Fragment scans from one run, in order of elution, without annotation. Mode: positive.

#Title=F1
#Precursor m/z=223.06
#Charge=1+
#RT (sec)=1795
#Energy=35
207.08 100; 208.05 21; 209.07 10
$$$$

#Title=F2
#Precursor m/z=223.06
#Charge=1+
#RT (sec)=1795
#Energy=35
183.08 9; 208.00 100; 210.11 8
$$$$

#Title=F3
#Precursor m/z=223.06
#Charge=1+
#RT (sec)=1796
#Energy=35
209.08 100; 211.04 10
$$$$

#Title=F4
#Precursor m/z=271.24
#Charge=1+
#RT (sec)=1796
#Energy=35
95.17 12; 109.10 21; 162.16 21; 174.28 14; 175.29 15; 176.20 26
202.30 22; 215.32 19; 216.25 82; 227.19 20; 229.36 14; 230.30 100
244.17 15; 254.28 16
$$$$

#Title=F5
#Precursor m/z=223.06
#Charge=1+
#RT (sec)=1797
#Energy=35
207.08 100; 208.14 20; 209.08 9
$$$$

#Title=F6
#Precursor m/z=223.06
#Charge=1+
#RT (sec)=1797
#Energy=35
182.94 8; 208.03 100; 210.15 9
$$$$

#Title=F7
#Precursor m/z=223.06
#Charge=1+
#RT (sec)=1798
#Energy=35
184.09 3; 209.03 100; 211.06 11
$$$$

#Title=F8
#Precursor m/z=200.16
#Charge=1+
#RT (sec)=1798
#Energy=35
85.11 10; 147.16 13; 158.97 100; 165.19 22; 176.83 4; 182.37 16
183.14 61
$$$$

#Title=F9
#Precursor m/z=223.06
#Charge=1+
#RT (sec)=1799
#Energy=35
207.08 100; 208.08 20; 209.06 10
$$$$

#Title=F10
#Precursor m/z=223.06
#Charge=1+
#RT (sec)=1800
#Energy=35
182.95 10; 207.39 11; 208.09 100; 210.12 11
$$$$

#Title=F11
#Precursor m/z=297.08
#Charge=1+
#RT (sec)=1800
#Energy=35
279.21 4; 281.10 100
$$$$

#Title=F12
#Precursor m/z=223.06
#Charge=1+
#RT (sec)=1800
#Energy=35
184.10 3; 209.05 100; 210.99 11
$$$$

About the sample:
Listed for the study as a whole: Physcomitrium patens, blank sample
MS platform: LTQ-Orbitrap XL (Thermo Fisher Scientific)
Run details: organism: Physcomitrium patens; treatment: 14C treatment; strain: Gransden; tissue: gametophore
Dataset: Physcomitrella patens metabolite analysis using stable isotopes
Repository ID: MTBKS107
